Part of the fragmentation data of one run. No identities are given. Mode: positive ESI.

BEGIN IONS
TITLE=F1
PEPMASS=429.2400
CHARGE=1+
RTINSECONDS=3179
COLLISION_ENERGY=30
55.391 33
71.115 31
73.145 38
78.463 36
80.766 38
91.590 67
91.596 85
181.782 40
327.078 100
334.536 44
354.945 45
END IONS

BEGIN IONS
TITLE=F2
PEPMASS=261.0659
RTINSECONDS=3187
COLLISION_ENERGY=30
90.948 4
101.060 5
102.948 3
113.060 5
113.964 5
118.943 8
129.055 3
131.975 4
135.946 16
136.953 7
140.962 3
141.936 2
141.959 26
149.024 3
153.956 16
157.123 4
158.975 16
159.947 8
159.970 28
160.990 7
162.970 3
172.990 3
175.963 3
177.957 100
177.993 5
179.001 10
185.985 6
189.993 7
196.003 3
201.021 2
202.017 7
203.969 2
205.016 3
217.988 21
220.003 19
221.048 3
END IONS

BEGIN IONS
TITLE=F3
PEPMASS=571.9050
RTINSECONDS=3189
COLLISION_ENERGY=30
54.605 28
57.637 25
72.701 31
79.609 27
91.590 100
91.596 49
109.261 32
136.099 29
424.804 52
487.808 35
END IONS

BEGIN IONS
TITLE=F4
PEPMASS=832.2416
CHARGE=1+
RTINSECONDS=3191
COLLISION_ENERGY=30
73.048 74
91.058 78
114.040 47
141.159 49
183.916 51
225.043 59
239.095 73
285.007 78
299.061 83
355.070 100
494.184 58
509.825 52
625.022 72
689.618 56
END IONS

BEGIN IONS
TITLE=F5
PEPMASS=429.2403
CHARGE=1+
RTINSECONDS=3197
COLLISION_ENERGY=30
106.857 48
111.898 45
125.137 59
299.065 50
327.079 100
352.022 63
415.148 58
END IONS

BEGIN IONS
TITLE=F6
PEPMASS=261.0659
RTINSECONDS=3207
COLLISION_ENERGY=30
72.938 2
90.949 4
97.065 2
101.060 5
112.048 2
113.060 3
113.964 6
116.053 3
118.943 8
129.055 4
131.975 3
135.946 16
136.954 6
141.959 25
147.066 3
149.023 2
153.956 14
157.123 4
158.975 15
159.947 9
159.969 26
160.990 6
163.977 3
169.086 2
170.975 2
173.998 2
177.957 100
177.992 4
179.001 10
185.984 3
189.994 5
196.005 3
201.021 3
202.017 8
217.988 23
220.004 20
END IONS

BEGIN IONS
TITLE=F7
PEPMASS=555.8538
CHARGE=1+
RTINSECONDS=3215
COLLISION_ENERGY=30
214.070 48
319.052 54
416.766 47
422.804 100
453.273 60
485.813 54
END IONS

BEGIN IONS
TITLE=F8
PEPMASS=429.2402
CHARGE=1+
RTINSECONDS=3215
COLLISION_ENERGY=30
68.015 49
110.916 69
187.839 63
327.078 100
393.916 55
END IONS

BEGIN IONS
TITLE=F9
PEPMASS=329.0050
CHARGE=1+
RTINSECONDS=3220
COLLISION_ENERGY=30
65.920 1
83.047 1
98.985 100
116.995 2
141.915 1
146.041 1
159.042 5
160.918 2
174.992 8
176.990 4
END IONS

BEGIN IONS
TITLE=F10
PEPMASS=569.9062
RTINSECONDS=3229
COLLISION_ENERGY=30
51.104 31
53.104 32
53.874 30
67.729 30
91.589 61
91.594 92
127.248 32
166.711 38
191.300 36
386.224 36
401.225 49
422.803 100
END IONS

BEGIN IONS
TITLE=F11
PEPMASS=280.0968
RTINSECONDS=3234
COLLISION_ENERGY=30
57.071 7
101.060 1
118.943 3
130.979 2
135.946 12
136.954 4
144.959 1
149.024 100
150.027 18
151.029 2
153.956 11
160.990 3
162.969 2
163.977 1
167.035 2
177.992 3
179.001 8
191.070 4
196.003 2
205.016 3
209.082 5
210.085 1
221.046 3
239.096 2
END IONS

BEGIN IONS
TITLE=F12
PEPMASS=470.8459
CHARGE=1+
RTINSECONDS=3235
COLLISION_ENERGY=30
80.061 77
119.892 87
258.167 91
286.221 85
355.914 100
367.882 97
403.110 95
END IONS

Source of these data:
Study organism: Reticulitermes speratus
Mass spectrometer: Q Exactive
This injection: tissue: Queen food; organism: Reticulitermes speratus; isolate: QF_MT548
Accession: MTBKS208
